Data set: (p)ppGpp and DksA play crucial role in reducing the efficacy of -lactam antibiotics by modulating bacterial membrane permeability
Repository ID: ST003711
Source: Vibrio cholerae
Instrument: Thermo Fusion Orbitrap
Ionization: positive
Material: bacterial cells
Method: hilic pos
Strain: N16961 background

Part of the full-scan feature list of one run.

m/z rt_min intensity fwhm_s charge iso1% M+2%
101.0962 13.42 8.7e3 144 - - -
195.1228 13.48 1.2e4 46 - - -
70.0653 13.48 7.0e3 12 - - -
406.7436 13.48 6.8e3 92 - - -
276.2534 13.51 8.2e3 16 - - -
332.1624 13.51 6.4e3 82 - - -
378.6751 13.51 5.8e3 152 - - -
185.1172 13.54 5.9e3 73 - - -
372.3191 13.66 5.6e3 66 - - -
235.1904 13.69 6.7e3 456 - - -
360.7091 13.69 6.0e3 68 - - -
141.1135 13.72 6.0e3 27 - - -
684.2030 13.72 6.0e3 62 - - -
284.7795 13.75 6.8e3 57 - - -
129.1387 13.75 5.5e3 66 - - -
195.1228 13.78 1.0e4 27 - - -
315.2531 13.78 6.7e3 394 - - -
145.0972 13.78 5.9e3 84 - - -
350.7642 13.81 1.4e4 398 - - -
421.3222 13.81 6.0e3 30 - - -
166.0519 13.81 5.6e3 34 - - -
284.8054 13.84 6.8e3 190 - - -
122.0894 13.87 7.4e3 717 - - -
412.7645 13.87 5.5e3 11 - - -
108.0809 13.90 6.3e3 217 - - -
113.0598 13.90 5.7e3 18 - - -
306.7399 13.93 5.5e3 35 - - -
262.9780 13.95 6.5e3 51 - - -
170.1176 13.95 5.5e3 20 - - -
106.0864 13.95 5.5e3 35 - - -
85.1013 13.98 2.5e4 769 - - -
171.1016 13.98 6.2e3 80 - - -
684.2030 13.98 5.7e3 161 - - -
213.8473 14.01 5.5e3 85 - - -
236.1574 14.04 5.7e3 7 - - -
138.0550 14.04 5.5e3 39 - - -
99.1170 14.07 9.3e3 719 - - -
195.1227 14.10 9.9e3 18 - - -
324.7115 14.10 6.4e3 256 - - -
500.6270 14.10 5.7e3 44 - - -
298.2207 14.13 5.5e3 30 - - -
278.9555 14.16 1.0e4 48 - - -
368.8621 14.16 7.0e3 414 - - -
611.1849 14.16 5.6e3 85 - - -
312.7616 14.19 6.2e3 14 - - -
200.8939 14.22 7.1e3 75 - - -
146.1652 14.25 2.5e4 460 - - -
195.1228 14.25 1.1e4 12 - - -
460.6264 14.25 6.7e3 112 - - -
234.1336 14.28 1.1e4 455 - - -
111.0806 14.28 6.1e3 48 - - -
136.0618 14.31 4.7e4 384 - - -
199.0390 14.31 1.7e4 472 - - -
141.0053 14.31 6.6e3 462 - - -
345.0872 14.31 6.0e3 90 - - -
310.8203 14.31 6.0e3 220 - - -
146.0812 14.37 1.1e4 412 - - -
144.0656 14.37 6.1e3 27 - - -
287.7799 14.43 5.8e3 41 - - -
195.1228 14.49 1.3e4 11 - - -
309.2273 14.49 6.7e3 319 - - -
89.0599 14.52 1.3e4 700 - - -
434.7467 14.52 5.9e3 34 - - -
289.2738 14.55 3.0e4 772 - - -
201.0264 14.55 7.4e3 405 - - -
286.8027 14.55 5.6e3 18 - - -
195.1229 14.61 1.2e4 20 - - -
408.7411 14.63 5.5e3 119 - - -
544.5120 14.63 5.5e3 32 - - -
274.2459 14.66 5.9e3 74 - - -
200.1281 14.69 8.2e3 211 - - -
436.6472 14.75 5.7e3 66 - - -
508.6791 14.78 5.8e3 14 - - -
344.7433 14.78 5.6e3 34 - - -
107.0704 14.81 2.3e4 742 - - -
306.2639 14.81 6.3e3 133 - - -
99.0554 14.81 5.9e3 115 - - -
286.2378 14.84 9.0e3 364 - - -
176.0931 14.84 8.2e3 41 - - -
392.6517 14.84 6.4e3 135 - - -
204.1231 14.84 5.5e3 16 - - -
293.2880 14.87 5.1e4 779 - - -
186.1601 14.87 7.2e3 16 - - -
263.2494 14.90 9.9e3 59 - - -
302.8688 14.90 6.0e3 55 - - -
332.1623 14.93 6.6e3 14 - - -
394.3469 14.93 6.1e3 151 - - -
195.1228 15.05 1.4e4 21 - - -
173.1173 15.05 6.0e3 137 - - -
236.8315 15.08 6.8e3 76 - - -
355.0116 15.08 6.1e3 80 - - -
378.6809 15.08 6.0e3 18 - - -
284.7795 15.08 5.7e3 34 - - -
248.2302 15.11 5.9e3 27 - - -
268.1040 15.14 6.0e3 94 - - -
297.2402 15.14 5.7e3 119 - - -
276.2534 15.17 1.0e4 34 - - -
420.3191 15.20 3.6e4 731 - - -
282.8397 15.23 6.2e3 69 - - -
142.0863 15.23 5.5e3 249 - - -
376.2596 15.26 5.7e3 74 - - -
457.2716 15.26 5.5e3 139 - - -
294.2914 15.28 6.0e3 39 - - -
562.6273 15.31 5.9e3 90 - - -
168.1231 15.34 7.9e3 147 - - -
127.0867 15.34 7.4e3 89 - - -
252.8628 15.34 5.9e3 202 - - -
144.0656 15.34 5.5e3 16 - - -
128.1071 15.34 5.5e3 122 - - -
309.2466 15.37 7.9e3 126 - - -
253.1799 15.37 7.1e3 83 - - -
410.7203 15.37 5.8e3 39 - - -
472.5766 15.40 5.6e3 53 - - -
188.1281 15.43 7.3e3 270 - - -
320.3160 15.43 6.0e3 35 - - -
108.0809 15.43 5.7e3 160 - - -
195.1228 15.46 1.1e4 16 - - -
326.8515 15.46 6.6e3 387 - - -
98.9755 15.49 1.7e4 433 - - -
183.0615 15.49 1.2e4 453 - - -
120.9663 15.49 5.9e3 121 - - -
332.8110 15.49 5.5e3 103 - - -
145.0972 15.52 6.0e3 140 - - -
196.9524 15.55 1.6e4 591 - - -
289.1412 15.58 6.3e3 74 - - -
388.7202 15.64 5.7e3 73 - - -
170.1176 15.67 6.1e3 124 - - -
195.1228 15.70 1.1e4 7 - - -
159.1128 15.73 1.4e4 574 - - -
176.0929 15.73 5.9e3 62 - - -
334.3034 15.76 7.0e3 277 - - -
283.2247 15.76 6.9e3 273 - - -
283.2631 15.79 6.4e3 39 - - -
294.7899 15.79 5.5e3 105 - - -
124.0244 15.82 7.9e3 389 - - -
84.0809 15.91 6.1e3 27 - - -
195.1229 15.93 1.2e4 25 - - -
266.8392 15.93 8.4e3 518 - - -
458.6290 16.05 6.6e3 89 - - -
239.2006 16.08 5.7e3 213 - - -
287.7799 16.11 5.7e3 62 - - -
195.1228 16.26 1.2e4 16 - - -
278.9518 16.29 1.5e4 272 - - -
284.8054 16.29 6.8e3 183 - - -
158.0812 16.29 6.1e3 73 - - -
378.6810 16.35 5.8e3 108 - - -
72.0445 16.35 5.8e3 12 - - -
176.0929 16.35 5.6e3 18 - - -
372.8300 16.38 6.1e3 163 - - -
180.1594 16.41 1.4e4 733 - - -
162.0761 16.41 7.1e3 249 - - -
87.0442 16.44 6.9e3 64 - - -
167.0485 16.44 5.7e3 295 - - -
142.0350 16.47 1.9e4 408 - - -
164.1363 16.47 1.1e4 653 - - -
225.1849 16.50 6.0e3 181 - - -
386.6939 16.50 6.0e3 101 - - -
157.0859 16.50 5.8e3 179 - - -
138.1359 16.53 6.1e3 163 - - -
388.7202 16.53 5.6e3 34 - - -
84.0445 16.56 8.0e3 380 - - -
276.2534 16.56 7.3e3 43 - - -
176.0930 16.56 6.9e3 18 - - -
392.2878 16.56 5.8e3 28 - - -
195.1228 16.64 1.2e4 16 - - -
263.2494 16.67 9.4e3 153 - - -
177.0546 16.67 6.2e3 18 - - -
166.0517 16.67 5.6e3 28 - - -
173.0921 16.70 6.4e3 73 - - -
348.3109 16.73 6.4e3 32 - - -
283.2632 16.73 5.7e3 43 - - -
114.0551 16.73 5.7e3 138 - - -
427.3783 16.76 8.2e3 168 - - -
113.0598 16.76 7.3e3 250 - - -
153.0911 16.79 7.2e3 282 - - -
84.0809 16.82 6.9e3 73 - - -
137.1074 16.82 5.9e3 160 - - -
306.2640 16.82 5.7e3 25 - - -
165.0911 16.82 5.6e3 21 - - -
116.0166 16.85 1.8e4 314 - - -
118.0945 16.85 8.8e3 128 - - -
81.0700 16.88 1.6e4 268 - - -
195.1228 16.88 1.2e4 14 - - -
73.0650 16.88 1.2e4 222 - - -
345.0871 16.88 6.7e3 163 - - -
185.0921 16.91 6.3e3 117 - - -
284.7795 16.91 6.3e3 50 - - -
264.2534 16.94 1.7e4 746 - - -
175.1329 16.94 1.4e4 257 - - -
444.4049 16.94 7.9e3 678 - - -
111.0806 16.97 1.1e4 185 - - -
141.0659 16.97 6.5e3 280 - - -
96.0445 16.97 5.9e3 277 - - -
171.1380 17.00 2.0e4 256 - - -
109.1013 17.00 9.0e3 240 - - -
202.0560 17.00 7.3e3 279 - - -
252.9189 17.00 6.6e3 115 - - -
262.9779 17.00 6.6e3 170 - - -
174.1125 17.03 6.7e3 456 - - -
160.0455 17.03 6.3e3 225 - - -
268.1041 17.03 5.7e3 28 - - -
195.1228 17.06 1.2e4 16 - - -
176.0929 17.06 6.7e3 66 - - -
485.0735 17.06 6.2e3 67 - - -
141.1638 17.09 1.9e4 746 - - -
98.0602 17.09 6.2e3 231 - - -
140.1152 17.12 1.6e4 229 - - -
152.1282 17.12 1.5e4 261 - - -
158.9965 17.12 1.4e4 233 - - -
374.6861 17.12 7.1e3 98 - - -
177.0071 17.18 1.8e4 227 - - -
136.0758 17.18 1.1e4 268 - - -
447.1166 17.21 2.3e4 243 - - -
458.6291 17.21 6.3e3 96 - - -
95.0857 17.21 6.1e3 163 - - -
408.7230 17.21 5.6e3 57 - - -
195.9771 17.24 6.2e3 162 - - -
173.0921 17.24 6.1e3 28 - - -
175.1329 17.26 1.3e4 50 - - -
153.0910 17.26 7.0e3 137 - - -
124.0870 17.26 5.9e3 73 - - -
213.8473 17.29 5.5e3 100 - - -
247.2268 17.32 2.4e4 744 - - -
72.0445 17.32 6.6e3 167 - - -
274.2459 17.32 5.5e3 14 - - -
195.1228 17.35 1.2e4 21 - - -
253.1799 17.35 6.6e3 226 - - -
466.1487 17.35 6.2e3 92 - - -
100.0758 17.41 1.5e4 440 - - -
376.2596 17.41 5.7e3 18 - - -
241.2162 17.44 1.1e4 343 - - -
269.2476 17.47 7.3e3 195 - - -
483.0760 17.50 1.9e4 327 - - -
95.0605 17.50 6.7e3 348 - - -
360.7171 17.50 5.6e3 169 - - -
294.9294 17.53 2.6e4 467 - - -
268.1040 17.53 5.6e3 21 - - -
366.7307 17.53 5.5e3 128 - - -
227.2006 17.56 9.1e3 243 - - -
171.1016 17.56 6.5e3 162 - - -
187.0965 17.56 5.7e3 21 - - -
159.1016 17.56 5.6e3 78 - - -
446.1193 17.59 3.2e4 240 - - -
151.1118 17.59 8.6e3 172 - - -
143.0816 17.59 6.7e3 302 - - -
484.0762 17.59 6.3e3 194 - - -
158.0125 17.62 6.0e4 558 - - -
283.2632 17.62 6.2e3 139 - - -
374.8272 17.62 5.5e3 16 - - -
466.1398 17.65 2.4e4 243 - - -
111.1169 17.65 2.3e4 321 - - -
197.1536 17.65 1.2e4 139 - - -
195.0877 17.65 6.9e3 325 - - -
488.5506 17.68 5.9e3 14 - - -
141.1275 17.68 5.5e3 27 - - -
348.3110 17.71 5.6e3 66 - - -
305.2516 17.74 2.1e4 344 - - -
469.2771 17.74 8.6e3 369 - - -
84.0809 17.74 6.2e3 105 - - -
126.0914 17.74 5.7e3 114 - - -
199.1329 17.74 5.6e3 132 - - -
137.1326 17.77 4.3e4 280 - - -
218.0336 17.77 1.7e4 266 - - -
185.1536 17.77 1.2e4 293 - - -
190.1074 17.77 5.8e3 206 - - -
209.1536 17.80 7.6e3 369 - - -
263.2491 17.80 7.5e3 29 - - -
201.1485 17.80 6.6e3 105 - - -
473.2648 17.86 1.4e4 20 - - -
219.1744 17.86 8.4e3 312 - - -
282.8397 17.89 5.6e3 9 - - -
75.0554 17.92 1.2e4 300 - - -
213.1849 17.92 1.0e4 153 - - -
414.6181 17.92 5.8e3 27 - - -
125.0962 17.95 1.1e4 208 - - -
297.2400 17.95 6.5e3 20 - - -
368.7224 17.95 5.6e3 108 - - -
344.7434 17.95 5.6e3 11 - - -
200.1726 17.98 1.3e4 217 - - -
207.1744 17.98 9.2e3 202 - - -
83.0857 17.98 7.9e3 346 - - -
107.0856 17.98 5.9e3 128 - - -
152.0707 17.98 5.7e3 30 - - -
124.0394 18.01 5.4e4 499 - - -
175.1329 18.01 1.2e4 32 - - -
185.1172 18.04 7.8e3 270 - - -
176.0928 18.04 6.2e3 35 - - -
235.1904 18.04 5.6e3 48 - - -
158.0812 18.04 5.5e3 46 - - -
145.1336 18.04 5.5e3 16 - - -
133.0860 18.07 1.4e4 252 - - -
155.1067 18.07 9.7e3 174 - - -
276.2534 18.07 8.1e3 60 - - -
466.1484 18.07 6.8e3 30 - - -
177.1122 18.07 5.8e3 167 - - -
153.1274 18.10 2.5e4 266 - - -
138.9195 18.10 1.0e4 172 - - -
163.0390 18.10 6.3e3 218 - - -
236.1129 18.13 6.6e3 194 - - -
219.0176 18.16 1.5e4 188 - - -
141.0911 18.16 8.3e3 254 - - -
217.1071 18.19 2.2e4 660 - - -
234.2428 18.19 2.0e4 178 - - -
217.2162 18.21 9.5e3 194 - - -
537.1658 18.21 7.1e3 107 - - -
272.2585 18.21 6.8e3 197 - - -
217.1799 18.21 6.4e3 169 - - -
253.2163 18.21 5.5e3 96 - - -
143.1067 18.24 1.7e4 220 - - -
167.1067 18.24 9.9e3 124 - - -
256.1908 18.24 5.5e3 174 - - -
79.0214 18.27 5.8e4 268 - - -
448.1171 18.27 6.4e3 78 - - -
288.2250 18.30 1.6e4 266 - - -
176.0231 18.30 1.4e4 348 - - -
123.1169 18.30 6.4e3 126 - - -
485.0735 18.30 5.9e3 85 - - -
167.0485 18.30 5.6e3 43 - - -
170.0965 18.33 1.6e4 309 - - -
122.0601 18.33 6.6e3 210 - - -
236.1129 18.33 6.4e3 67 - - -
465.1426 18.36 6.5e4 241 - - -
263.2493 18.36 1.0e4 41 - - -
110.0601 18.36 7.1e3 105 - - -
371.1013 18.39 1.4e4 167 - - -
195.1228 18.42 1.3e4 27 - - -
450.7208 18.42 5.6e3 11 - - -
87.0442 18.45 7.6e3 144 - - -
229.1435 18.45 5.8e3 162 - - -
362.7145 18.48 6.0e3 50 - - -
184.0455 18.51 2.8e4 311 - - -
175.1328 18.51 1.2e4 11 - - -
127.0754 18.51 8.7e3 249 - - -
129.0911 18.51 6.4e3 183 - - -
172.0969 18.51 6.1e3 41 - - -
252.9189 18.51 5.9e3 105 - - -
331.2844 18.51 5.9e3 62 - - -
195.1227 18.54 1.2e4 7 - - -
255.2319 18.57 1.3e4 238 - - -
183.1016 18.57 1.1e4 238 - - -
125.0710 18.57 9.8e3 311 - - -
123.0846 18.57 6.5e3 300 - - -
306.7399 18.57 6.1e3 11 - - -
169.1223 18.60 9.9e3 247 - - -
155.1431 18.60 9.5e3 311 - - -
160.0455 18.60 7.4e3 51 - - -
429.0890 18.63 9.9e3 76 - - -
256.2635 18.63 8.8e3 286 - - -
176.0930 18.63 6.2e3 21 - - -
139.0754 18.66 1.7e4 279 - - -
195.1228 18.66 1.2e4 14 - - -
114.0550 18.66 6.5e3 123 - - -
213.8472 18.66 5.5e3 55 - - -
215.1642 18.69 1.2e4 78 - - -
127.1118 18.69 8.4e3 234 - - -
144.0656 18.69 6.7e3 233 - - -
221.1536 18.72 8.5e3 101 - - -
467.1407 18.72 6.3e3 101 - - -
158.0812 18.72 6.0e3 53 - - -
137.0710 18.72 5.5e3 37 - - -
271.2268 18.75 1.5e4 140 - - -
175.1329 18.75 1.3e4 181 - - -
136.0618 18.78 4.5e4 169 - - -
183.1380 18.78 8.0e3 229 - - -
448.1167 18.78 6.8e3 35 - - -
116.9860 18.78 6.5e3 288 - - -
142.0863 18.78 6.4e3 67 - - -
138.0550 18.78 6.2e3 259 - - -
165.0910 18.81 6.2e3 16 - - -
460.6263 18.81 5.5e3 41 - - -
128.1071 18.84 6.2e3 126 - - -
145.1336 18.84 6.1e3 78 - - -
171.1016 18.84 5.7e3 85 - - -
203.2230 18.87 7.2e4 277 - - -
123.1169 18.87 6.5e3 55 - - -
144.1020 18.87 6.1e3 494 - - -
145.0972 18.87 6.0e3 121 - - -
348.3110 18.87 5.7e3 39 - - -
262.9780 18.87 5.6e3 55 - - -
187.1329 18.89 6.3e3 181 - - -
118.0686 18.92 1.1e4 140 - - -
266.8392 18.92 6.4e3 137 - - -
263.2494 18.95 9.5e3 99 - - -
113.0710 18.95 8.5e3 389 - - -
181.1223 18.95 6.1e3 204 - - -
199.1917 18.95 5.8e3 85 - - -
104.0707 18.98 1.5e4 280 - - -
86.0602 18.98 1.0e4 106 - - -
334.7903 18.98 6.8e3 59 - - -
211.1693 19.01 6.4e3 245 - - -
123.0554 19.04 5.3e4 513 - - -
151.0965 19.04 1.8e4 636 - - -
226.1590 19.04 8.5e3 304 - - -
126.0550 19.04 8.4e3 206 - - -
297.2399 19.04 7.3e3 16 - - -
195.1228 19.10 1.4e4 12 - - -
134.0601 19.10 6.5e3 14 - - -
458.6291 19.10 6.2e3 67 - - -
289.1412 19.10 6.0e3 82 - - -
132.0656 19.13 1.3e4 106 - - -
